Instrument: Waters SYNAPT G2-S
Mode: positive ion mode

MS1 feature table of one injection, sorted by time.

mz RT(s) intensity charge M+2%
598.1445 292 2.5e2 - -
130.0079 292 2.2e2 - -
804.0463 297 1.2e3 - -
131.9505 297 7.6e2 - -
197.9169 297 7.2e2 - -
241.8819 297 4.5e2 - -
177.1276 297 4.2e2 - -
247.8863 297 3.6e2 - -
142.9852 297 2.8e2 - -
121.9575 297 2.8e2 - -
165.9220 297 2.4e2 - -
178.9099 297 2.3e2 - -
201.9251 297 2.3e2 - -
273.8525 297 2.2e2 - -
206.9479 297 2.2e2 - -
250.8997 300 2.0e3 - -
193.9323 300 5.4e2 - -
179.9371 300 1.8e2 - -
172.9773 305 8.6e2 - -
266.9144 305 5.3e2 - -
220.1123 305 4.7e2 - -
234.8643 305 3.7e2 - -
100.5102 305 3.3e2 - -
144.9826 305 3.2e2 - -
523.3089 305 3.0e2 - -
169.9345 305 3.0e2 - -
210.9289 305 2.9e2 - -
243.8994 305 2.8e2 - -
181.9329 308 1.3e3 1 -
161.0962 308 5.1e2 - -
166.9591 308 4.3e2 - -
101.9647 308 3.6e2 - -
164.9213 308 3.5e2 - -
177.9484 308 3.3e2 - -
185.9276 308 3.0e2 - -
196.9125 313 8.1e2 - -
227.8837 313 6.9e2 - -
188.9387 313 6.4e2 - -
214.9179 313 5.1e2 - -
365.1054 313 5.0e2 - -
251.9004 313 3.7e2 - -
201.8873 313 3.2e2 - -
119.0892 313 3.1e2 - -
385.8382 313 2.9e2 - -
169.9305 313 2.1e2 - -
114.9714 317 1.3e3 - -
149.9068 317 6.5e2 - -
136.9315 317 6.3e2 - -
523.3028 317 4.2e2 - -
218.8664 317 2.4e2 - -
308.8657 317 1.9e2 - -
112.9561 320 2.1e3 - -
127.9792 320 3.4e2 - -
288.8626 320 3.4e2 - -
143.9812 320 3.1e2 - -
329.8473 320 2.6e2 - -
402.8034 320 2.5e2 - -
313.8850 320 2.3e2 - -
189.9368 320 2.2e2 - -
156.9635 320 1.8e2 - -
158.9616 325 1.5e3 - -
184.8853 325 1.3e3 - -
193.9164 325 7.7e2 - -
301.0752 325 5.3e2 - -
275.8886 325 4.2e2 - -
414.2669 325 3.6e2 - -
145.9295 325 3.2e2 - -
615.2747 325 2.2e2 - -
236.9387 328 2.1e3 - -
279.8650 328 6.0e2 - -
291.8598 328 5.9e2 - -
112.9671 328 3.6e2 - -
103.9556 333 5.0e2 - -
357.8435 333 2.7e2 - -
152.9214 333 2.6e2 - -
258.8869 333 2.3e2 - -
647.6668 333 2.3e2 - -
290.8580 336 1.6e3 - -
270.9078 336 6.9e2 - -
100.9571 341 2.3e3 - -
167.9174 341 2.2e3 - -
117.9598 345 1.1e3 - -
331.2078 348 1.6e3 - -
801.5162 421 1.8e3 - -
824.3060 425 2.4e3 - -
848.8616 425 1.9e3 - -
849.4678 430 2.0e3 - -
849.8437 430 1.7e3 - -
190.9332 430 1.5e3 - -
822.5081 437 1.7e3 - -
823.4961 442 1.8e3 - -
847.4352 446 2.2e3 3 -
799.6542 446 2.0e3 - -
823.3590 446 1.4e3 - -
848.7734 451 2.1e3 - -
849.7650 454 1.6e3 - -
173.0785 454 1.3e3 - -
413.2648 463 1.6e3 - -
822.9935 463 1.2e3 - -
849.3579 463 1.2e3 - -
848.6297 466 1.9e3 - -
847.3291 466 1.2e3 - -
616.1758 475 1.9e3 - -
126.9601 480 1.4e3 - -
118.0864 488 2.0e3 - -
705.4272 509 2.3e3 - -
701.2655 645 2.0e3 - -
778.2970 649 2.3e3 - -
787.9001 653 2.2e3 - -
670.0854 653 2.0e3 - -
692.4468 658 2.3e3 - -
694.1047 658 2.2e3 - -
723.7913 658 2.1e3 - -
662.9128 658 2.1e3 - -
809.5253 658 1.9e3 - -
686.9307 666 2.1e3 - -
754.4693 666 2.0e3 - -
635.3987 670 2.4e3 - -
621.3888 670 2.1e3 - -
737.4804 670 2.1e3 - -
671.4327 670 2.1e3 - -
826.5284 670 2.0e3 - -
730.4452 673 2.1e3 - -
706.0425 673 2.1e3 - -
721.4751 673 2.1e3 - -
744.4681 673 1.9e3 - -
712.4635 673 1.9e3 - -
733.8832 673 1.6e3 - -
816.5152 678 2.2e3 - -
712.4357 678 2.1e3 - -
699.5928 678 1.8e3 - -
698.4433 678 1.7e3 - -
758.4897 682 2.1e3 - -
717.8508 682 1.9e3 - -
733.7827 682 1.4e3 - -
713.9442 687 2.4e3 - -
697.4385 687 2.3e3 - -
675.0836 687 1.7e3 - -
784.5022 690 2.1e3 - -
696.4525 690 1.6e3 - -
762.4882 690 1.5e3 - -
805.5134 695 2.1e3 - -
699.4466 695 2.0e3 - -
745.4841 695 2.0e3 - -
716.2736 695 1.9e3 - -
701.5999 695 1.8e3 - -
633.3992 695 1.7e3 - -
785.5050 695 1.7e3 - -
817.5162 695 1.7e3 - -
702.4540 695 1.5e3 - -
769.4927 699 1.9e3 - -
682.4351 699 1.5e3 - -
699.8463 699 1.1e3 - -
716.4615 702 2.2e3 - -
701.4375 702 2.0e3 - -
714.6425 702 1.8e3 - -
724.9566 707 2.0e3 - -
811.5165 711 2.0e3 - -
733.4672 711 1.5e3 - -
782.4868 711 1.5e3 - -
736.2886 711 1.4e3 - -
709.1056 711 1.3e3 - -
739.4756 711 1.3e3 2 -
713.4506 711 1.3e3 - -
718.7883 711 1.1e3 - -
761.4868 715 1.7e3 - -
693.4426 715 1.5e3 - -
777.4874 715 1.3e3 - -
836.5352 715 1.1e3 - -
691.7674 715 1.1e3 - -
722.4539 719 1.8e3 - -
757.4911 719 1.5e3 - -
759.4677 724 1.9e3 - -
721.4607 724 1.9e3 - -
734.4614 724 1.7e3 2 -
725.4508 724 1.6e3 - -
690.4424 724 1.5e3 - -
732.2499 724 1.1e3 - -
718.4682 724 1.0e3 - -
684.4307 727 1.7e3 - -
106.9506 727 9.2e2 - -
705.4532 731 1.3e3 - -
749.4720 731 1.2e3 - -
819.5181 736 1.0e3 - -
750.3689 736 9.2e2 - -
702.4426 739 1.4e3 - -
723.4600 739 1.3e3 - -
805.5113 739 1.2e3 - -
830.5337 744 9.3e2 - -
759.6974 744 9.2e2 - -
727.3616 744 8.0e2 - -
780.5018 748 1.6e3 - -
279.0933 748 1.3e3 - -
726.9565 748 1.1e3 - -
761.4794 748 1.1e3 - -
762.4768 748 1.1e3 - -
748.4603 748 9.4e2 - -
692.4517 748 9.4e2 - -
752.4762 752 1.7e3 - -
774.5004 752 1.7e3 - -
784.4931 752 1.6e3 - -
776.4974 752 1.5e3 3 -
741.4791 752 1.4e3 - -
683.4340 752 1.3e3 - -
692.4283 752 1.1e3 - -
848.5511 752 9.7e2 - -
706.4394 756 1.3e3 - -
394.8737 756 9.4e2 - -
789.5066 759 2.4e3 - -
750.4950 759 1.2e3 - -
446.8862 759 7.9e2 - -
827.5211 764 1.3e3 - -
731.4693 764 9.9e2 - -
747.3542 764 9.6e2 - -
803.5338 768 1.4e3 - -
199.1801 768 8.0e2 - -
807.5084 768 7.9e2 - -
795.5017 773 1.4e3 - -
757.4863 776 1.8e3 - -
273.1668 776 1.3e3 - -
739.3655 776 7.5e2 - -
171.1493 781 1.4e3 - -
737.4636 781 1.2e3 - -
138.1026 785 1.3e3 - -
719.4542 785 1.0e3 - -
739.4684 793 1.2e3 - -
173.0786 796 2.2e3 - -
751.4677 796 2.2e3 - -
811.5121 796 1.6e3 - -
750.2396 796 1.2e3 - -
760.5951 801 1.7e3 - -
825.5291 801 1.2e3 - -
115.9795 814 2.1e3 - -
139.9636 817 1.2e3 - -
230.8678 817 6.2e2 - -
215.8888 822 1.7e3 - -
197.9168 822 1.3e3 - -
273.8559 822 1.3e3 - -
225.9120 822 6.1e2 - -
110.0090 822 4.6e2 - -
196.8866 825 1.0e3 - -
154.9903 825 7.4e2 - -
270.8861 825 6.7e2 - -
220.1120 825 5.8e2 - -
363.7862 825 4.1e2 - -
295.8373 830 9.3e2 - -
173.8702 830 7.1e2 - -
149.9552 830 5.5e2 - -
201.8654 830 4.2e2 - -
135.9924 834 1.6e3 - -
172.9773 834 1.6e3 - -
124.9563 834 1.3e3 - -
219.8983 834 7.3e2 - -
136.4627 834 6.8e2 - -
373.8122 834 6.1e2 - -
145.9305 834 5.2e2 - -
187.4061 834 4.7e2 - -
186.9570 834 4.3e2 - -
237.8716 834 2.7e2 - -
112.9755 834 1.9e2 - -
258.8864 838 2.0e3 - -
411.7556 838 1.5e3 - -
217.8600 838 1.4e3 - -
218.8671 838 1.3e3 - -
172.8620 838 1.1e3 - -
196.4111 838 7.7e2 - -
240.3915 838 6.9e2 - -
216.9337 838 6.1e2 - -
305.8652 838 6.1e2 - -
151.9456 838 4.9e2 - -
379.7859 838 4.7e2 - -
171.4199 838 4.7e2 - -
248.3594 838 4.6e2 - -
156.9658 838 4.5e2 - -
129.9549 838 2.6e2 - -
406.7908 838 2.3e2 - -
263.8887 838 2.1e2 - -
239.8580 838 1.8e2 - -
303.8832 842 1.4e3 - -
210.4096 842 6.6e2 - -
453.7855 842 6.1e2 - -
110.9612 842 5.8e2 - -
131.9704 842 5.0e2 - -
104.9578 842 4.8e2 - -
278.8462 842 4.7e2 - -
215.8637 842 4.3e2 - -
240.8906 842 4.3e2 - -
193.9462 842 4.0e2 - -
396.7907 842 4.0e2 - -
237.9321 842 3.5e2 - -
287.9217 842 3.5e2 - -
223.8720 842 3.4e2 - -
335.8615 842 3.1e2 - -
252.8755 842 3.1e2 - -
152.4484 842 2.9e2 - -
183.9246 842 2.7e2 - -
192.9195 842 2.7e2 - -
336.8078 842 2.3e2 - -
275.8535 842 2.1e2 - -
195.3916 842 1.8e2 - -
408.8531 845 5.1e2 - -
210.9481 845 3.7e2 - -
219.9253 845 3.5e2 - -
313.8807 845 2.4e2 - -
159.9569 850 9.7e2 - -
385.8362 850 7.0e2 - -
168.9175 850 6.0e2 - -
174.8773 850 4.5e2 - -
179.9383 850 4.2e2 - -
219.4118 850 2.1e2 - -
246.8968 854 7.2e2 - -
251.9080 854 4.9e2 - -
464.7450 854 3.7e2 - -
228.8838 854 3.7e2 - -
183.9302 854 3.3e2 - -
263.9020 854 3.2e2 - -
205.4155 854 2.5e2 - -
116.9270 854 2.4e2 - -
277.3456 858 2.6e2 - -
221.1622 858 2.6e2 - -
282.2227 858 2.5e2 - -
219.8595 858 1.5e2 - -
182.0594 862 3.9e2 - -
288.9193 867 3.6e2 - -
313.8447 867 2.9e2 - -
229.8865 867 2.3e2 - -
232.8648 873 1.8e2 - -
169.9329 886 8.9e2 - -
